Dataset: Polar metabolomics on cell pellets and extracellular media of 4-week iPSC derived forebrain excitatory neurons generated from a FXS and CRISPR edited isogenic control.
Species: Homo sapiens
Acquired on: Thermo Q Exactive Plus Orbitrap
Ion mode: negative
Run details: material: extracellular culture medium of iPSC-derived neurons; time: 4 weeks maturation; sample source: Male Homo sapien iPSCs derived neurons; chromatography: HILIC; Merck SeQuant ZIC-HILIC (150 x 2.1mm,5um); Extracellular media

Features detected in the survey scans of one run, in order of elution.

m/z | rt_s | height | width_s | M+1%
192.077 | 573 | 1.5e5 | 40 | -
201.089 | 573 | 1.5e5 | 42 | -
214.110 | 573 | 1.4e5 | 10 | -
136.014 | 573 | 1.4e5 | 40 | -
168.041 | 573 | 1.3e5 | 42 | -
180.041 | 573 | 1.2e5 | 27 | -
254.105 | 573 | 1.2e5 | 10 | -
168.077 | 573 | 1.2e5 | 17 | -
167.057 | 573 | 1.2e5 | 38 | -
119.035 | 573 | 1.1e5 | 12 | -
217.084 | 573 | 1.1e5 | 32 | -
141.020 | 573 | 1.1e5 | 7 | -
121.003 | 573 | 1.0e5 | 7 | -
206.068 | 573 | 1.0e5 | 22 | -
257.080 | 573 | 1.0e5 | 7 | -
193.048 | 573 | 1.0e5 | 13 | -
178.073 | 573 | 9.7e4 | 19 | -
179.093 | 573 | 9.2e4 | 7 | -
190.081 | 573 | 8.7e4 | 6 | -
208.062 | 573 | 8.6e4 | 6 | -
176.093 | 573 | 8.2e4 | 16 | -
128.071 | 573 | 8.0e4 | 167 | -
308.127 | 573 | 7.8e4 | 6 | -
241.121 | 573 | 7.4e4 | 6 | -
233.068 | 573 | 7.2e4 | 7 | -
280.068 | 573 | 7.1e4 | 9 | -
84.044 | 573 | 7.0e4 | 6 | -
175.098 | 573 | 6.8e4 | 13 | -
235.084 | 573 | 6.6e4 | 7 | -
247.095 | 573 | 5.5e4 | 6 | -
321.122 | 573 | 5.4e4 | 6 | -
269.080 | 574 | 5.6e4 | 6 | -
248.115 | 574 | 5.5e4 | 6 | -
115.003 | 575 | 2.6e5 | 20 | -
212.075 | 575 | 1.6e5 | 531 | -
110.071 | 575 | 1.2e5 | 56 | -
381.085 | 575 | 9.2e4 | 9 | -
117.055 | 575 | 8.1e4 | 68 | -
236.988 | 575 | 7.2e4 | 6 | -
312.995 | 576 | 2.0e5 | 12 | -
296.045 | 576 | 7.5e4 | 13 | -
185.111 | 576 | 6.9e4 | 42 | -
220.968 | 576 | 6.2e4 | 4 | -
444.979 | 576 | 5.8e4 | 6 | -
223.083 | 576 | 5.2e4 | 4 | -
278.013 | 578 | 5.8e4 | 10 | -
165.019 | 579 | 8.7e4 | 39 | -
158.060 | 579 | 5.7e4 | 19 | -
90.026 | 581 | 8.2e4 | 14 | -
109.076 | 581 | 5.5e4 | 6 | -
97.028 | 581 | 5.3e4 | 6 | -
156.066 | 582 | 9.0e4 | 67 | -
163.069 | 582 | 8.4e4 | 12 | -
76.987 | 582 | 7.7e4 | 6 | -
126.066 | 582 | 6.7e4 | 10 | -
145.040 | 582 | 6.6e4 | 17 | -
198.954 | 582 | 6.4e4 | 7 | -
122.054 | 582 | 6.3e4 | 25 | -
190.081 | 582 | 5.6e4 | 7 | -
207.052 | 582 | 5.5e4 | 12 | -
211.062 | 582 | 5.4e4 | 10 | -
233.104 | 582 | 5.3e4 | 9 | -
119.035 | 584 | 1.1e5 | 6 | -
127.014 | 584 | 9.6e4 | 13 | -
124.059 | 584 | 9.2e4 | 9 | -
151.070 | 584 | 9.2e4 | 6 | -
106.048 | 584 | 8.8e4 | 16 | -
170.072 | 584 | 8.3e4 | 14 | -
167.045 | 584 | 7.9e4 | 9 | -
138.019 | 584 | 7.1e4 | 64 | -
199.098 | 584 | 6.8e4 | 38 | -
155.946 | 584 | 5.4e4 | 7 | -
155.065 | 585 | 1.2e5 | 55 | -
156.942 | 586 | 7.8e4 | 61 | -
74.992 | 588 | 1.6e5 | 30 | -
135.970 | 588 | 7.0e4 | 10 | -
117.019 | 589 | 3.0e5 | 4 | -
162.959 | 589 | 2.4e5 | 64 | -
176.046 | 589 | 1.7e5 | 30 | -
208.934 | 589 | 1.2e5 | 52 | -
104.034 | 589 | 1.2e5 | 30 | -
168.041 | 589 | 1.1e5 | 20 | -
194.057 | 589 | 1.0e5 | 22 | -
123.067 | 589 | 8.6e4 | 6 | -
129.045 | 589 | 7.7e4 | 10 | -
127.075 | 589 | 5.7e4 | 20 | -
260.079 | 589 | 5.7e4 | 4 | -
140.034 | 591 | 6.2e4 | 9 | -
251.097 | 592 | 9.7e4 | 30 | -
173.957 | 594 | 1.7e5 | 61 | -
169.097 | 594 | 1.6e5 | 67 | -
140.071 | 594 | 5.2e4 | 9 | -
174.946 | 595 | 1.5e5 | 52 | -
216.928 | 595 | 1.3e5 | 45 | -
117.020 | 597 | 2.7e5 | 9 | -
143.035 | 597 | 1.3e5 | 16 | -
118.950 | 597 | 1.1e5 | 57 | -
84.019 | 597 | 1.0e5 | 28 | -
220.084 | 597 | 1.0e5 | 7 | -
164.057 | 597 | 9.3e4 | 10 | -
119.035 | 597 | 9.0e4 | 7 | -
233.087 | 597 | 7.6e4 | 21 | -
109.003 | 597 | 7.6e4 | 6 | -
108.032 | 597 | 7.5e4 | 16 | -
168.077 | 597 | 7.1e4 | 12 | -
135.038 | 597 | 7.1e4 | 29 | -
124.014 | 597 | 6.8e4 | 9 | -
176.065 | 597 | 6.4e4 | 6 | -
129.030 | 597 | 6.3e4 | 9 | -
197.057 | 597 | 6.2e4 | 7 | -
111.008 | 597 | 6.1e4 | 10 | -
189.051 | 597 | 6.0e4 | 6 | -
217.109 | 597 | 5.4e4 | 17 | -
83.032 | 597 | 5.3e4 | 12 | -
151.075 | 597 | 5.2e4 | 14 | -
76.987 | 598 | 8.0e4 | 6 | -
123.066 | 598 | 6.3e4 | 14 | -
167.045 | 598 | 6.0e4 | 16 | -
232.925 | 599 | 2.5e5 | 56 | -
196.928 | 599 | 7.2e4 | 52 | -
170.072 | 599 | 5.9e4 | 6 | -
141.091 | 599 | 5.7e4 | 15 | -
145.086 | 599 | 5.5e4 | 7 | -
136.961 | 601 | 8.7e4 | 57 | -
213.985 | 601 | 8.0e4 | 10 | -
195.067 | 601 | 6.3e4 | 16 | -
103.998 | 601 | 6.0e4 | 16 | -
179.093 | 601 | 5.6e4 | 9 | -
90.026 | 601 | 5.4e4 | 19 | -
195.051 | 602 | 5.9e4 | 35 | -
107.037 | 604 | 1.1e5 | 9 | -
119.035 | 604 | 8.4e4 | 13 | -
141.020 | 604 | 7.2e4 | 7 | -
106.036 | 604 | 6.6e4 | 7 | -
92.013 | 604 | 6.2e4 | 9 | -
136.949 | 605 | 1.3e5 | 55 | -
155.946 | 605 | 5.8e4 | 15 | -
238.910 | 605 | 5.7e4 | 26 | -
135.970 | 605 | 5.6e4 | 16 | -
152.926 | 605 | 5.2e4 | 10 | -
194.939 | 607 | 6.6e4 | 58 | -
109.076 | 607 | 5.5e4 | 12 | -
145.040 | 607 | 5.2e4 | 12 | -
139.014 | 607 | 5.2e4 | 6 | -
176.941 | 608 | 1.1e5 | 57 | -
140.965 | 608 | 8.2e4 | 61 | -
180.957 | 610 | 1.2e5 | 62 | -
158.943 | 611 | 1.5e5 | 55 | -
80.010 | 611 | 9.1e4 | 59 | -
425.082 | 611 | 6.1e4 | 10 | 11
303.083 | 611 | 5.5e4 | 8 | -
199.969 | 613 | 1.5e5 | 13 | -
174.954 | 613 | 1.2e5 | 57 | -
144.066 | 613 | 9.4e4 | 61 | -
126.055 | 613 | 9.2e4 | 64 | -
260.893 | 613 | 6.6e4 | 29 | -
143.035 | 614 | 1.1e5 | 6 | -
164.065 | 614 | 9.4e4 | 9 | -
217.084 | 614 | 7.3e4 | 39 | -
215.057 | 614 | 7.1e4 | 9 | -
168.041 | 614 | 6.7e4 | 13 | -
119.035 | 614 | 6.4e4 | 7 | -
136.039 | 614 | 6.2e4 | 17 | -
123.067 | 614 | 5.9e4 | 7 | -
273.111 | 614 | 5.8e4 | 4 | -
84.044 | 614 | 5.6e4 | 13 | -
160.070 | 614 | 5.3e4 | 13 | -
462.116 | 614 | 5.3e4 | 10 | 15
188.065 | 614 | 5.2e4 | 6 | -
122.966 | 615 | 1.2e5 | 64 | -
246.930 | 615 | 6.2e4 | 42 | -
139.014 | 615 | 5.2e4 | 15 | -
117.020 | 617 | 2.1e5 | 23 | -
219.562 | 617 | 1.4e5 | 13 | -
106.048 | 617 | 8.3e4 | 20 | -
182.056 | 617 | 7.3e4 | 15 | -
151.039 | 617 | 6.0e4 | 42 | -
141.020 | 617 | 5.8e4 | 6 | -
109.003 | 617 | 5.8e4 | 12 | -
143.036 | 618 | 1.2e5 | 10 | -
197.058 | 618 | 6.5e4 | 15 | -
127.014 | 618 | 6.4e4 | 9 | -
194.057 | 618 | 6.1e4 | 13 | -
99.055 | 618 | 5.9e4 | 26 | -
158.060 | 618 | 5.5e4 | 7 | -
221.068 | 618 | 5.3e4 | 9 | -
228.932 | 620 | 1.1e5 | 52 | -
116.927 | 620 | 8.2e4 | 58 | -
227.107 | 620 | 5.5e4 | 4 | -
264.909 | 620 | 5.2e4 | 32 | -
235.953 | 621 | 7.1e4 | 9 | -
117.019 | 623 | 1.7e5 | 6 | -
215.068 | 623 | 8.6e4 | 15 | -
104.034 | 623 | 5.9e4 | 10 | -
106.036 | 623 | 5.5e4 | 9 | -
155.946 | 623 | 5.2e4 | 12 | -
224.916 | 624 | 1.1e5 | 51 | -
170.072 | 624 | 5.6e4 | 9 | -
234.100 | 624 | 5.2e4 | 4 | -
313.932 | 626 | 6.4e4 | 57 | -
